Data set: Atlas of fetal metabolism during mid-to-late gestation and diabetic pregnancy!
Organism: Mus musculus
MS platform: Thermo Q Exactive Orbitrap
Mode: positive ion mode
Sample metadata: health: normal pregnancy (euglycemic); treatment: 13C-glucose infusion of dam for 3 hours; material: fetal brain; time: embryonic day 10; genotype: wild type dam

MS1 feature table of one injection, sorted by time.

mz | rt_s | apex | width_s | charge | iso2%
229.1541 | 721 | 1.1e4 | 420 | - | -
169.1524 | 721 | 1.1e4 | 21 | - | -
377.1612 | 721 | 1.1e4 | 24 | - | -
380.1696 | 721 | 1.0e4 | 27 | - | -
425.0145 | 721 | 9.7e3 | 27 | - | -
169.0866 | 721 | 9.7e3 | 62 | - | -
118.1005 | 721 | 9.1e3 | 132 | - | -
447.0319 | 721 | 7.7e3 | 21 | - | -
150.0266 | 721 | 6.9e3 | 93 | - | -
284.0764 | 721 | 6.6e3 | 21 | - | -
91.0542 | 721 | 5.4e3 | 70 | - | -
191.0765 | 724 | 1.9e5 | 31 | 1 | -
148.1098 | 724 | 1.8e5 | 24 | 1 | -
191.1024 | 724 | 1.5e5 | 24 | 1 | -
315.1996 | 724 | 1.1e5 | 21 | 1 | -
212.1294 | 724 | 1.1e5 | 38 | 1 | -
315.1871 | 724 | 1.0e5 | 24 | 1 | 15
212.0130 | 724 | 1.0e5 | 51 | 1 | -
251.1348 | 724 | 9.2e4 | 34 | 1 | 18
185.0685 | 724 | 8.9e4 | 24 | - | -
289.0530 | 724 | 5.5e4 | 31 | - | -
226.0859 | 724 | 4.9e4 | 31 | - | -
337.1816 | 724 | 4.5e4 | 24 | - | -
337.1692 | 724 | 3.8e4 | 24 | - | -
331.1644 | 724 | 3.8e4 | 24 | - | -
340.1893 | 724 | 3.4e4 | 21 | - | -
461.2923 | 724 | 2.7e4 | 21 | - | -
435.1580 | 724 | 2.4e4 | 21 | - | -
477.2698 | 724 | 2.3e4 | 14 | - | -
212.1155 | 724 | 2.2e4 | 55 | - | -
423.1821 | 724 | 2.0e4 | 31 | - | -
483.2743 | 724 | 2.0e4 | 14 | - | -
150.1203 | 724 | 2.0e4 | 93 | - | -
429.1417 | 724 | 1.9e4 | 24 | - | -
399.1437 | 724 | 1.5e4 | 44 | - | -
311.0349 | 724 | 1.5e4 | 38 | - | -
225.0898 | 724 | 1.4e4 | 27 | - | -
581.2510 | 724 | 1.4e4 | 17 | - | -
178.0354 | 724 | 1.4e4 | 473 | - | -
457.1403 | 724 | 1.2e4 | 13 | - | -
367.0304 | 724 | 1.1e4 | 24 | - | -
74.0237 | 724 | 1.1e4 | 44 | - | -
533.1214 | 724 | 1.0e4 | 17 | - | -
431.0113 | 724 | 1.0e4 | 31 | - | -
402.1637 | 724 | 1.0e4 | 17 | - | -
461.0229 | 724 | 9.7e3 | 24 | - | -
198.1234 | 724 | 9.4e3 | 242 | - | -
122.0602 | 724 | 9.4e3 | 363 | - | -
150.0760 | 724 | 8.3e3 | 264 | - | -
170.0920 | 724 | 7.9e3 | 31 | - | -
118.0733 | 724 | 7.2e3 | 62 | - | -
451.1229 | 724 | 6.9e3 | 24 | - | -
250.1797 | 724 | 5.9e3 | 42 | - | -
147.1615 | 728 | 1.2e5 | 24 | 1 | -
147.1175 | 728 | 1.2e5 | 21 | - | -
212.0616 | 728 | 1.1e5 | 48 | - | -
147.1297 | 728 | 8.4e4 | 17 | - | -
210.1085 | 728 | 7.5e4 | 31 | - | -
209.0746 | 728 | 6.7e4 | 37 | - | -
250.0505 | 728 | 6.2e4 | 41 | - | -
267.0587 | 728 | 6.1e4 | 38 | 1 | -
147.1364 | 728 | 5.8e4 | 27 | - | -
147.1207 | 728 | 5.7e4 | 21 | - | -
213.0941 | 728 | 5.0e4 | 31 | - | -
147.1271 | 728 | 4.4e4 | 21 | - | -
174.1236 | 728 | 3.8e4 | 24 | - | -
289.0407 | 728 | 3.2e4 | 38 | - | -
266.0783 | 728 | 2.8e4 | 38 | - | -
212.1093 | 728 | 2.4e4 | 24 | - | -
207.0918 | 728 | 2.1e4 | 31 | - | -
173.1092 | 728 | 1.8e4 | 31 | - | -
130.0696 | 728 | 1.8e4 | 17 | - | -
112.0759 | 728 | 1.7e4 | 24 | - | -
363.0458 | 728 | 1.7e4 | 37 | - | -
207.0506 | 728 | 1.7e4 | 31 | - | -
285.0690 | 728 | 1.6e4 | 27 | - | -
353.1463 | 728 | 1.6e4 | 24 | - | -
559.2688 | 728 | 1.5e4 | 14 | - | -
225.0519 | 728 | 1.4e4 | 37 | - | -
369.0557 | 728 | 1.3e4 | 34 | - | -
169.0715 | 728 | 1.2e4 | 17 | - | -
399.1564 | 728 | 1.1e4 | 24 | - | -
347.0737 | 728 | 9.6e3 | 21 | - | -
211.0721 | 728 | 9.2e3 | 31 | - | -
305.0268 | 728 | 7.6e3 | 21 | - | -
151.0865 | 728 | 7.5e3 | 146 | - | -
142.1226 | 728 | 7.4e3 | 59 | - | -
385.2437 | 728 | 7.1e3 | 24 | - | -
306.1808 | 728 | 7.1e3 | 27 | - | -
104.0599 | 728 | 6.9e3 | 42 | - | -
226.1073 | 728 | 6.9e3 | 136 | - | -
203.2229 | 728 | 5.4e3 | 24 | - | -
147.0661 | 731 | 2.3e5 | 14 | 1 | -
249.0668 | 731 | 2.2e4 | 41 | - | -
152.1280 | 731 | 1.7e4 | 476 | - | -
151.1116 | 731 | 1.3e4 | 466 | - | -
452.3208 | 731 | 1.3e4 | 103 | - | -
128.0706 | 731 | 1.1e4 | 128 | - | -
250.1008 | 731 | 1.0e4 | 27 | - | -
449.0216 | 731 | 9.2e3 | 21 | - | -
427.0400 | 731 | 9.1e3 | 34 | - | -
382.1998 | 731 | 7.7e3 | 31 | - | -
188.9575 | 731 | 7.5e3 | 237 | - | -
212.1776 | 735 | 9.3e4 | 17 | - | -
315.1577 | 735 | 6.8e4 | 51 | - | -
231.0689 | 735 | 1.8e4 | 41 | - | -
320.2175 | 735 | 1.1e4 | 30 | - | -
173.1168 | 735 | 8.3e3 | 370 | - | -
138.0661 | 735 | 5.6e3 | 293 | - | -
212.1326 | 738 | 3.1e4 | 20 | - | -
201.1593 | 738 | 9.8e3 | 234 | - | -
392.2866 | 738 | 7.2e3 | 346 | - | -
216.0662 | 738 | 5.6e3 | 59 | - | -
468.1816 | 742 | 1.1e5 | 14 | 1 | -
360.0320 | 742 | 3.5e4 | 17 | - | -
304.0657 | 742 | 3.0e4 | 20 | - | -
555.1465 | 742 | 2.6e4 | 13 | - | -
490.1648 | 742 | 2.5e4 | 14 | - | -
401.0494 | 742 | 1.5e4 | 17 | - | -
276.0721 | 742 | 1.0e4 | 34 | - | -
145.0970 | 742 | 7.9e3 | 231 | - | -
380.1907 | 742 | 6.9e3 | 68 | - | -
187.1324 | 742 | 5.7e3 | 24 | - | -
366.0400 | 745 | 4.0e4 | 20 | - | -
385.0720 | 745 | 2.3e4 | 20 | - | -
339.1028 | 745 | 1.9e4 | 13 | - | -
407.0538 | 745 | 1.5e4 | 17 | - | -
442.0221 | 745 | 1.1e4 | 17 | - | -
262.1432 | 745 | 1.0e4 | 349 | - | -
220.1325 | 745 | 7.0e3 | 241 | - | -
117.0912 | 745 | 6.3e3 | 94 | - | -
386.2059 | 748 | 1.2e5 | 30 | 1 | -
175.1087 | 748 | 5.0e4 | 34 | - | -
175.1320 | 748 | 2.4e4 | 27 | - | -
174.1123 | 748 | 1.9e4 | 473 | - | -
157.1083 | 748 | 1.1e4 | 23 | - | -
464.0171 | 748 | 1.0e4 | 20 | - | -
174.1276 | 748 | 9.7e3 | 450 | - | -
180.1016 | 748 | 8.4e3 | 76 | - | -
187.1076 | 748 | 7.4e3 | 65 | - | -
167.1065 | 748 | 7.1e3 | 237 | - | -
117.1388 | 748 | 7.1e3 | 383 | - | -
226.1796 | 748 | 6.3e3 | 48 | - | -
158.0922 | 751 | 1.2e5 | 27 | 1 | -
219.1083 | 751 | 3.9e4 | 27 | - | -
70.0651 | 751 | 3.2e4 | 27 | - | -
212.1101 | 751 | 2.5e4 | 37 | - | -
130.0975 | 751 | 2.2e4 | 31 | - | -
243.1370 | 751 | 1.6e4 | 65 | - | -
192.1673 | 751 | 1.1e4 | 313 | - | -
282.2210 | 751 | 1.1e4 | 338 | - | -
82.0143 | 751 | 9.9e3 | 255 | - | -
349.2296 | 751 | 9.4e3 | 14 | - | -
115.0756 | 751 | 8.6e3 | 450 | - | -
212.1203 | 751 | 8.1e3 | 69 | - | -
160.1330 | 751 | 7.7e3 | 244 | - | -
171.1721 | 751 | 7.5e3 | 186 | - | -
170.1287 | 751 | 6.5e3 | 30 | - | -
172.1694 | 751 | 6.1e3 | 297 | - | -
183.9747 | 751 | 5.8e3 | 116 | - | -
153.0505 | 751 | 5.6e3 | 90 | - | -
190.1439 | 751 | 5.5e3 | 27 | - | -
168.0437 | 751 | 4.7e3 | 20 | - | -
175.1787 | 755 | 2.1e5 | 24 | 1 | -
175.0937 | 755 | 1.9e5 | 34 | 1 | -
175.1456 | 755 | 1.9e5 | 17 | 1 | 4
197.1007 | 755 | 1.8e5 | 24 | 1 | -
175.1106 | 755 | 1.5e5 | 20 | - | -
123.0404 | 755 | 1.5e5 | 318 | 1 | 14
175.1252 | 755 | 1.1e5 | 27 | - | -
175.1503 | 755 | 6.6e4 | 27 | - | -
238.1144 | 755 | 5.5e4 | 24 | - | -
219.0825 | 755 | 4.5e4 | 27 | - | -
175.0863 | 755 | 4.2e4 | 30 | - | -
175.1057 | 755 | 3.7e4 | 27 | - | -
97.9917 | 755 | 3.6e4 | 396 | - | -
295.0771 | 755 | 3.5e4 | 24 | - | -
178.1287 | 755 | 2.9e4 | 31 | - | -
254.0919 | 755 | 2.3e4 | 24 | - | -
124.0412 | 755 | 2.1e4 | 259 | - | -
117.0701 | 755 | 1.5e4 | 311 | - | -
317.0590 | 755 | 1.3e4 | 24 | - | -
179.0903 | 755 | 1.3e4 | 17 | - | -
253.0959 | 755 | 1.3e4 | 30 | - | -
317.0464 | 755 | 1.2e4 | 27 | - | -
165.0703 | 755 | 1.2e4 | 301 | - | -
325.1428 | 755 | 1.1e4 | 447 | - | -
137.1324 | 755 | 1.1e4 | 463 | - | -
295.0646 | 755 | 1.0e4 | 17 | - | -
188.0917 | 755 | 8.0e3 | 224 | - | -
187.0962 | 755 | 7.1e3 | 203 | - | -
167.1469 | 755 | 7.0e3 | 162 | - | -
352.0685 | 755 | 6.8e3 | 24 | - | -
190.9572 | 755 | 6.7e3 | 206 | - | -
177.9572 | 755 | 6.4e3 | 77 | - | -
249.1959 | 755 | 5.8e3 | 41 | - | -
174.1488 | 755 | 5.7e3 | 217 | - | -
175.0588 | 758 | 1.8e5 | 7 | 1 | -
175.0974 | 758 | 3.8e4 | 20 | - | -
237.0807 | 758 | 2.2e4 | 31 | - | -
